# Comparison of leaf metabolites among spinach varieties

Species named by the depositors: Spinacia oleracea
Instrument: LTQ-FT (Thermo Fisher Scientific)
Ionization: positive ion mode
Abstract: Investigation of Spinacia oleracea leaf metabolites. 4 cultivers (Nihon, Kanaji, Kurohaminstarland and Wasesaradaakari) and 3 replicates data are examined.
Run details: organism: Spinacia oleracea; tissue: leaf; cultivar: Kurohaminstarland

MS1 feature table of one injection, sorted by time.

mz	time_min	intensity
583.432	53.54	3.8e3
435.289	53.57	1.7e4
601.437	53.57	4.4e3
609.243	53.57	3.8e3
785.481	53.60	4.5e3
565.404	53.63	2.8e4
600.396	53.63	1.8e4
633.415	53.63	1.1e4
599.373	53.63	7.0e3
583.398	53.63	6.7e3
300.207	53.63	5.9e3
1125.624	53.63	4.0e3
304.644	53.63	3.8e3
780.526	53.65	1.3e4
1124.717	53.65	5.5e3
656.379	53.68	6.6e3
394.331	53.68	6.5e3
1111.127	53.68	6.2e3
1122.644	53.68	6.1e3
379.038	53.71	3.2e4
249.181	53.71	1.2e4
741.526	53.71	7.1e3
394.326	53.71	4.5e3
553.595	53.74	5.9e3
188.019	53.77	1.1e4
540.946	53.77	1.0e4
683.074	53.77	9.7e3
801.455	53.77	7.4e3
617.399	53.77	6.9e3
602.418	53.77	5.9e3
810.934	53.77	5.1e3
758.586	53.77	4.3e3
378.046	53.80	3.6e3
394.320	53.83	6.9e3
379.032	53.83	4.9e3
1123.741	53.83	4.1e3
394.314	53.85	6.3e3
1288.171	53.85	6.3e3
612.208	53.88	7.7e3
553.261	53.91	7.2e3
561.842	53.91	4.3e3
394.309	53.94	6.5e3
188.017	53.94	4.8e3
249.181	53.97	1.2e4
189.017	53.97	6.5e3
813.492	54.00	2.6e4
609.264	54.00	1.5e4
1226.695	54.00	4.1e3
377.033	54.00	4.0e3
808.558	54.03	8.3e3
1198.182	54.03	7.6e3
1101.723	54.03	6.5e3
1139.592	54.03	3.2e3
797.518	54.06	2.9e4
728.534	54.06	9.3e3
859.487	54.06	5.2e3
813.454	54.06	4.6e3
117.590	54.06	4.5e3
407.245	54.10	2.3e4
235.182	54.10	2.2e4
1384.811	54.10	1.8e4
792.546	54.10	1.2e4
793.531	54.10	6.9e3
1114.727	54.10	6.2e3
608.295	54.13	2.6e3
655.513	54.16	4.0e3
1132.738	54.19	1.6e4
940.601	54.19	7.0e3
1215.784	54.19	7.0e3
1201.768	54.19	6.4e3
777.542	54.19	5.8e3
1118.660	54.19	2.7e3
877.624	54.22	5.1e3
1153.567	54.25	6.3e3
602.428	54.25	5.6e3
380.040	54.25	5.3e3
585.451	54.29	1.5e4
565.404	54.29	1.5e4
1150.567	54.29	1.1e4
1133.741	54.29	9.7e3
615.489	54.29	9.2e3
795.513	54.29	8.5e3
1182.778	54.29	7.8e3
1009.710	54.29	5.1e3
795.573	54.29	3.0e3
407.245	54.32	2.7e4
892.616	54.32	1.0e4
876.621	54.32	9.2e3
861.521	54.32	7.5e3
1249.287	54.32	5.6e3
189.017	54.32	5.4e3
775.536	54.35	3.7e4
862.605	54.35	2.0e4
845.589	54.35	1.4e4
859.605	54.35	9.4e3
474.256	54.35	8.2e3
699.595	54.35	7.6e3
396.283	54.35	4.9e3
645.592	54.35	3.3e3
806.612	54.35	3.2e3
605.249	54.35	3.0e3
1383.808	54.39	1.9e4
820.594	54.39	1.4e4
1214.782	54.39	1.0e4
654.509	54.39	8.9e3
235.165	54.39	8.5e3
1181.773	54.39	7.3e3
747.505	54.39	7.3e3
1385.816	54.39	7.2e3
1146.754	54.39	6.6e3
718.598	54.39	4.5e3
1102.731	54.39	3.3e3
794.509	54.42	1.8e4
792.528	54.42	1.6e4
1183.280	54.42	3.0e3
282.279	54.45	9.7e3
941.603	54.45	4.7e3
833.589	54.45	4.7e3
806.560	54.45	4.2e3
304.644	54.49	2.6e3
1103.701	54.55	5.3e3
541.281	54.55	4.8e3
799.525	54.55	4.2e3
927.537	54.55	3.2e3
926.584	54.59	2.5e4
249.181	54.59	8.2e3
561.841	54.59	5.5e3
470.357	54.59	4.3e3
797.484	54.59	2.6e3
947.513	54.62	6.5e3
794.531	54.62	3.5e3
931.540	54.65	7.1e3
1115.731	54.65	5.9e3
608.268	54.65	5.2e3
117.590	54.65	4.5e3
188.021	54.65	4.1e3
610.268	54.65	4.0e3
403.312	54.69	5.4e3
304.636	54.69	3.3e3
1121.641	54.72	9.0e3
1123.711	54.72	6.6e3
727.363	54.72	6.3e3
1139.572	54.72	3.0e3
188.019	54.75	9.6e3
1101.719	54.75	7.6e3
807.546	54.75	5.1e3
236.177	54.75	3.6e3
377.041	54.79	5.0e4
1123.612	54.79	1.2e4
1286.168	54.79	1.2e4
934.646	54.79	9.8e3
811.497	54.79	9.5e3
741.526	54.79	8.1e3
1039.489	54.79	4.9e3
249.181	54.82	1.4e4
810.935	54.82	3.3e3
266.232	54.85	9.9e3
806.541	54.85	9.8e3
653.572	54.85	6.9e3
402.810	54.85	6.4e3
758.537	54.89	1.0e4
683.074	54.89	9.0e3
827.471	54.89	9.0e3
394.315	54.89	8.5e3
379.031	54.89	5.2e3
897.627	54.92	1.6e4
1271.727	54.92	7.0e3
740.522	54.95	2.5e4
694.496	54.95	9.1e3
1038.484	54.95	8.7e3
680.479	54.95	6.4e3
280.248	54.95	6.2e3
189.017	55.02	5.8e3
810.399	55.05	2.3e4
1495.687	55.05	9.1e3
304.636	55.05	4.0e3
541.281	55.08	4.8e4
541.616	55.08	1.8e4
553.930	55.08	1.6e4
469.354	55.08	1.3e4
540.599	55.08	1.2e4
189.018	55.08	1.0e4
188.017	55.08	8.3e3
562.337	55.08	7.5e3
852.392	55.11	8.0e3
405.458	55.11	4.9e3
377.035	55.11	3.6e3
811.939	55.11	2.9e3
610.268	55.14	1.1e4
117.591	55.17	1.9e3
188.019	55.20	1.6e4
540.624	55.20	1.3e4
188.017	55.20	6.6e3
609.243	55.20	6.2e3
1080.221	55.20	5.1e3
235.183	55.23	1.9e4
117.590	55.23	5.4e3
237.187	55.23	5.0e3
378.020	55.26	6.6e3
810.847	55.26	5.4e3
641.272	55.33	6.6e3
820.406	55.33	5.2e3
379.046	55.33	2.2e3
359.745	55.36	5.2e3
611.269	55.36	3.8e3
309.003	55.36	3.4e3
812.918	55.39	5.2e3
378.013	55.39	2.5e3
188.019	55.41	1.7e4
540.621	55.44	9.2e3
819.416	55.44	3.7e3
235.182	55.47	2.0e4
309.998	55.50	2.5e4
189.018	55.50	1.5e4
810.952	55.50	9.8e3
304.637	55.50	8.6e3
376.023	55.50	8.5e3
305.143	55.50	5.4e3
308.001	55.53	2.9e4
551.352	55.53	9.4e3
1116.058	55.53	6.2e3
405.461	55.53	5.4e3
984.314	55.56	6.5e3
215.850	55.56	3.1e3
305.147	55.56	2.5e3
539.628	55.59	8.2e3
539.618	55.59	6.0e3
541.270	55.59	3.8e3
811.453	55.59	3.2e3
378.030	55.62	3.0e4
377.047	55.62	7.1e3
117.591	55.62	2.3e3
304.637	55.65	5.2e3
394.327	55.65	4.5e3
1361.764	55.71	3.9e3
540.963	55.74	2.5e3
609.263	55.77	4.7e4
309.998	55.77	2.7e4
382.029	55.77	2.0e4
188.019	55.77	1.5e4
304.637	55.77	8.7e3
547.935	55.77	7.4e3
117.590	55.77	6.4e3
1219.564	55.77	5.8e3
378.020	55.77	5.0e3
311.995	55.79	8.0e3
641.271	55.79	5.9e3
405.461	55.85	6.3e3
379.032	55.85	3.9e3
189.018	55.88	1.2e4
609.242	55.88	6.5e3
819.416	55.88	5.6e3
609.318	55.88	2.6e3
540.934	55.91	6.2e3
405.216	55.91	4.0e3
307.994	55.91	3.9e3
810.399	55.97	4.3e4
810.936	55.97	2.2e4
539.616	55.97	8.8e3
563.340	55.97	3.6e3
1081.219	55.99	9.1e3
405.459	55.99	7.6e3
548.269	55.99	6.2e3
469.354	55.99	6.0e3
810.322	55.99	3.0e3
609.226	55.99	2.9e3
311.994	56.02	9.1e3
304.637	56.02	7.8e3
381.027	56.05	3.0e3
811.351	56.08	4.0e3
1101.639	56.08	3.6e3
811.402	56.10	2.1e4
359.745	56.10	6.4e3
379.044	56.10	4.1e3
811.940	56.10	3.7e3
235.182	56.13	2.4e4
188.019	56.13	1.4e4
541.616	56.13	9.6e3
380.041	56.13	5.5e3
609.263	56.16	5.0e4
308.001	56.16	3.6e4
309.998	56.16	2.7e4
1253.533	56.16	4.5e3
376.050	56.19	3.8e3
1495.690	56.22	6.8e3
215.851	56.22	5.9e3
305.143	56.22	4.0e3
810.465	56.22	3.8e3
570.837	56.22	3.3e3
985.316	56.25	4.1e3
309.998	56.28	2.7e4
381.035	56.28	2.4e4
188.019	56.28	1.4e4
189.018	56.28	1.2e4
304.637	56.28	8.8e3
608.267	56.28	5.4e3
377.048	56.28	3.6e3
819.414	56.30	4.7e3
1101.633	56.30	2.1e3
540.599	56.33	6.9e3
541.615	56.33	6.9e3
308.001	56.36	3.5e4
610.268	56.36	1.3e4
545.944	56.36	4.9e3
541.290	56.39	2.4e3
1253.530	56.42	4.6e3
376.023	56.45	3.6e3
359.750	56.51	6.3e3
539.624	56.54	8.3e3
405.460	56.54	8.2e3
269.814	56.54	5.5e3
1116.055	56.54	4.4e3
1102.758	56.54	4.3e3
359.743	56.56	4.9e3
189.018	56.59	7.5e3
308.000	56.62	3.2e4
394.316	56.65	7.9e3
1101.632	56.65	4.8e3
810.935	56.68	1.9e4
304.637	56.68	7.8e3
411.996	56.68	3.0e3
309.998	56.71	2.7e4
188.019	56.73	1.6e4
189.018	56.73	1.2e4
405.460	56.73	5.2e3
308.001	56.85	3.9e4
811.452	56.85	4.4e3
376.023	56.88	7.8e3
